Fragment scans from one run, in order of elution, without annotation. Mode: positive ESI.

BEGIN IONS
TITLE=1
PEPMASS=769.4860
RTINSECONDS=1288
90.977 3
226.951 7
362.927 3
489.245 4
769.486 100
END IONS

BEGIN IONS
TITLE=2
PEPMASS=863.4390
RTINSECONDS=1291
147.117 3
181.026 26
795.501 80
796.505 38
797.508 8
863.438 100
END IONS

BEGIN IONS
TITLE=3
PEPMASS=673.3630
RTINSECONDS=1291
673.362 100
673.534 3
END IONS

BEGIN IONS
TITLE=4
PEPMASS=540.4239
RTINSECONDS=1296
539.441 4
539.463 5
540.423 100
540.467 3
END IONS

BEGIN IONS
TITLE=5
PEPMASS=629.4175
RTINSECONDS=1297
124.087 5
325.215 5
629.418 100
END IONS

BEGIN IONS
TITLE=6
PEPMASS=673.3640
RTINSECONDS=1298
673.363 100
673.502 6
673.536 5
END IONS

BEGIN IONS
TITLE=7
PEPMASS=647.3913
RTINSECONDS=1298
164.921 5
232.909 5
579.402 3
647.391 100
END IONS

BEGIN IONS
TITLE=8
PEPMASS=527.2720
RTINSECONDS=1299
525.379 6
525.449 6
527.272 100
END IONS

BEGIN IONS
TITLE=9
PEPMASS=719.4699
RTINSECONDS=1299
469.280 3
491.262 6
719.470 100
END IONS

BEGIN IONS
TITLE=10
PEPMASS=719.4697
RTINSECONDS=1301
491.263 6
719.469 100
END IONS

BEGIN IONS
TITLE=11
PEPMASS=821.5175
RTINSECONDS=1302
519.293 5
821.517 100
END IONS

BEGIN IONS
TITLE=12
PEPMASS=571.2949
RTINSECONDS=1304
569.407 3
569.440 11
571.294 100
END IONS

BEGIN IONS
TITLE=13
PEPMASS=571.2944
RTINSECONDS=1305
569.451 8
571.295 100
END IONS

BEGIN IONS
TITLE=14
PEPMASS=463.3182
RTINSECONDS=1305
202.097 10
228.149 6
351.193 12
406.249 100
407.252 27
461.361 6
461.397 9
END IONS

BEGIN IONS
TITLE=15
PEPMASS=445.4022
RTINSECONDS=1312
86.060 4
168.138 6
443.335 37
443.384 25
445.402 100
END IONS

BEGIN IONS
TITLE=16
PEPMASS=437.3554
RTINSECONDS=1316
181.120 30
435.343 4
437.360 100
END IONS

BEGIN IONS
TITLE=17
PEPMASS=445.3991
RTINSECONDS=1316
443.335 31
443.386 29
445.401 100
END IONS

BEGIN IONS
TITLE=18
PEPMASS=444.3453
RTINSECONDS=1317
110.097 3
138.092 7
168.139 4
444.344 100
END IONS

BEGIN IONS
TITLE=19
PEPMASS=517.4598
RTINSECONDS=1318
459.417 18
460.421 5
463.282 42
464.286 7
515.408 8
515.443 46
517.459 100
END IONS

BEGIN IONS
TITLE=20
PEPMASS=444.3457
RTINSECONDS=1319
110.097 5
138.091 9
168.139 5
444.345 100
END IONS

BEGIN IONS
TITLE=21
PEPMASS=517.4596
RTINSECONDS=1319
459.418 15
460.420 6
463.282 56
464.284 10
515.408 7
515.443 38
517.459 100
END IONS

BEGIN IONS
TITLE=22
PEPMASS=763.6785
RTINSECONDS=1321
393.334 100
394.338 22
761.574 21
END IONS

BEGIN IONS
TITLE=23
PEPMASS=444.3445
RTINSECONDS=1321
138.091 12
168.139 16
444.344 100
END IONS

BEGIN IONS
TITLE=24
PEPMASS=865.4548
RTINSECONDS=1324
83.049 2
181.026 7
437.361 2
451.374 2
797.518 3
849.422 1
865.454 100
END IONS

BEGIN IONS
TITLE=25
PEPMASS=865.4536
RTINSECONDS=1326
181.027 5
797.516 6
865.455 100
END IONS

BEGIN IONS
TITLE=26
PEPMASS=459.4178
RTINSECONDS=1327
457.351 4
457.402 15
459.418 100
END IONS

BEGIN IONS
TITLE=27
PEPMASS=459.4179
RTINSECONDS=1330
160.050 6
457.351 5
457.401 14
459.417 100
END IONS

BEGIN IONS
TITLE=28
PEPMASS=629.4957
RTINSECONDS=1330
627.495 3
627.527 3
629.496 100
END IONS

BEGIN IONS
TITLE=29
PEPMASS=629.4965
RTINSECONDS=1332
628.528 5
629.498 100
629.549 8
END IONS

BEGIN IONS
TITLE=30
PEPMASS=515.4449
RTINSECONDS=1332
124.087 2
193.120 32
194.124 3
237.110 9
238.113 2
513.428 11
515.443 100
END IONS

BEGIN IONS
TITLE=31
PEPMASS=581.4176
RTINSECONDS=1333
271.169 4
581.418 100
END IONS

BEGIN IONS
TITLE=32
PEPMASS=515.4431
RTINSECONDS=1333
193.120 45
194.123 5
237.110 12
513.428 10
515.443 100
END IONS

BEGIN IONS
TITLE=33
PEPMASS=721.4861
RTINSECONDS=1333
469.278 3
493.278 5
494.282 3
721.487 100
END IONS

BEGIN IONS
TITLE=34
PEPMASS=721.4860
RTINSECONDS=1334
85.028 2
97.028 2
469.277 2
493.278 4
721.486 100
END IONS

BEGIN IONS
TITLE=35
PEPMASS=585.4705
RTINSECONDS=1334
583.419 2
583.470 4
585.470 100
END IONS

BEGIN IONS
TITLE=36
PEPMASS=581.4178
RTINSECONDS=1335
271.167 6
581.418 100
END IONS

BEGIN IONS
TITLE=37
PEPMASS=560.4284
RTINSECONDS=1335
320.220 3
558.459 3
558.495 3
560.429 100
END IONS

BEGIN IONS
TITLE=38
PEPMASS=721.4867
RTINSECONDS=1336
73.028 3
97.028 2
469.276 2
493.277 6
719.403 2
721.485 100
END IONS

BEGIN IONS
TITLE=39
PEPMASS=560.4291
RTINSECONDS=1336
320.219 5
558.454 4
560.428 100
END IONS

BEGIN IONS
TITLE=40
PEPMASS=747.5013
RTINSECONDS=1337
493.277 3
495.290 3
747.500 100
END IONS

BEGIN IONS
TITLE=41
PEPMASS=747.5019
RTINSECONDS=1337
493.277 5
495.293 2
747.501 100
END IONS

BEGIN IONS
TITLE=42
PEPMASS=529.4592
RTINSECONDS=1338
293.126 13
311.136 2
527.443 19
529.459 100
END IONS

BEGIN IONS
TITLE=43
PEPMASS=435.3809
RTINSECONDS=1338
433.365 5
435.381 100
END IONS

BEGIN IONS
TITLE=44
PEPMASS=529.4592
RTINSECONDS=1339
275.116 2
293.127 9
311.138 1
527.443 9
529.459 100
END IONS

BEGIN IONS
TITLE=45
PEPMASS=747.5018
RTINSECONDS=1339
493.279 3
747.501 100
END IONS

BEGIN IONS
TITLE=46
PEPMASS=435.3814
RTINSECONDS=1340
433.364 2
435.381 100
END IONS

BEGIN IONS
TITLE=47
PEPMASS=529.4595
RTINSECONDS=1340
275.117 2
293.126 16
294.131 1
311.137 2
527.443 6
529.459 100
END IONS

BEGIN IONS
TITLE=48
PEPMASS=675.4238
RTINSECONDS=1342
673.502 3
675.423 100
END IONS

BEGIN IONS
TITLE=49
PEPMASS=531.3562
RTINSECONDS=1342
153.052 4
275.115 10
293.126 71
294.130 12
311.137 13
417.368 3
529.420 4
529.459 100
531.355 41
END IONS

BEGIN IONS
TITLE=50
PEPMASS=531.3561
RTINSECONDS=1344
275.115 6
293.126 60
294.130 12
311.137 10
529.423 5
529.458 100
531.355 33
END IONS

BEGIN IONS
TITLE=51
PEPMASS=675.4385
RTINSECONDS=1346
607.431 3
673.537 3
675.436 100
END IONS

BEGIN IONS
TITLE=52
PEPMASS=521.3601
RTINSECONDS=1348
228.149 4
335.162 5
391.225 74
392.229 18
417.276 6
432.300 100
433.304 32
434.307 4
519.401 6
519.438 7
519.473 12
END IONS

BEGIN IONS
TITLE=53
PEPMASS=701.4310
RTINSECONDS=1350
90.977 3
226.952 12
362.928 2
601.337 2
629.338 6
630.342 2
633.449 5
701.431 100
END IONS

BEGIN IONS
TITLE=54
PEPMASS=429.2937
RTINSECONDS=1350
90.976 18
158.964 19
226.951 27
324.246 50
325.251 14
393.317 100
394.320 32
END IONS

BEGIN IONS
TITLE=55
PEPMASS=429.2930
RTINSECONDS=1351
90.977 7
158.964 12
226.952 13
324.246 54
325.251 15
393.317 100
394.320 24
395.313 4
END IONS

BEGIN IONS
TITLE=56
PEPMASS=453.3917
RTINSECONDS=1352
69.070 2
105.047 1
303.272 8
304.275 2
451.375 2
451.412 27
453.391 100
END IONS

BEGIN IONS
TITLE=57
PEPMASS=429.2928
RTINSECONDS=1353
90.977 8
158.964 10
226.952 14
323.238 4
324.246 49
325.251 11
393.316 100
394.319 22
395.315 4
END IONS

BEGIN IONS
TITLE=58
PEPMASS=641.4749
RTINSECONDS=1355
641.475 100
641.546 5
END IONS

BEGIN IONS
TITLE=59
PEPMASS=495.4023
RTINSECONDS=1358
226.952 8
493.425 5
495.402 100
END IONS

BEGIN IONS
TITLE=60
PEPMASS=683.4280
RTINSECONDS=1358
627.366 100
628.369 40
629.374 9
683.429 20
END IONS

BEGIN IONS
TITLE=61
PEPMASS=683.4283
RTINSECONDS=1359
627.365 100
628.369 40
629.370 10
681.539 5
683.427 27
END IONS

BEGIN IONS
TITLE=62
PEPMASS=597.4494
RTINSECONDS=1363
595.383 3
597.448 100
END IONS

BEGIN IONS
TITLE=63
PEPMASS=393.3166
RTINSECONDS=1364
323.238 7
324.246 100
325.252 28
326.250 5
393.317 76
END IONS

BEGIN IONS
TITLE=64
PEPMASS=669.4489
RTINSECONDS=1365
417.276 4
627.356 4
667.435 5
669.449 100
END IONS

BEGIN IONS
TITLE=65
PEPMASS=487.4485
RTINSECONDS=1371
120.058 16
122.097 8
485.432 24
487.448 100
END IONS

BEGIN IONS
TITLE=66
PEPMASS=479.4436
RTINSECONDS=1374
477.390 12
477.428 12
479.444 100
END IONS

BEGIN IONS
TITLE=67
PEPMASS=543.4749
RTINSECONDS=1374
541.460 14
543.475 100
END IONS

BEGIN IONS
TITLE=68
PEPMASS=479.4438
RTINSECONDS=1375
477.392 6
477.427 9
479.444 100
END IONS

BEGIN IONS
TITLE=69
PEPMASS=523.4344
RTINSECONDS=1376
267.193 16
268.196 3
521.454 8
523.434 100
END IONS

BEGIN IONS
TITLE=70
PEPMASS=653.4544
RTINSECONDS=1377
541.327 7
583.434 9
584.434 8
596.384 100
597.387 38
598.390 8
653.455 47
END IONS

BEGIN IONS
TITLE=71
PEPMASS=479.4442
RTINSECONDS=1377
477.426 8
479.444 100
END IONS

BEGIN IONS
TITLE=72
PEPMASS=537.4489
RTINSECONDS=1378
281.209 100
282.213 18
537.450 86
END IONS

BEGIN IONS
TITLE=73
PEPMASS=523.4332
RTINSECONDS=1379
123.042 2
267.194 7
521.454 17
523.434 100
END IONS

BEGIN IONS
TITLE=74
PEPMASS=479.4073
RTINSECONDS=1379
195.136 46
196.139 5
223.167 1
477.427 2
479.407 100
END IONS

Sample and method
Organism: Pseudo-nitzschia multistriata
Instrument: Bruker Daltonics maXis series
Study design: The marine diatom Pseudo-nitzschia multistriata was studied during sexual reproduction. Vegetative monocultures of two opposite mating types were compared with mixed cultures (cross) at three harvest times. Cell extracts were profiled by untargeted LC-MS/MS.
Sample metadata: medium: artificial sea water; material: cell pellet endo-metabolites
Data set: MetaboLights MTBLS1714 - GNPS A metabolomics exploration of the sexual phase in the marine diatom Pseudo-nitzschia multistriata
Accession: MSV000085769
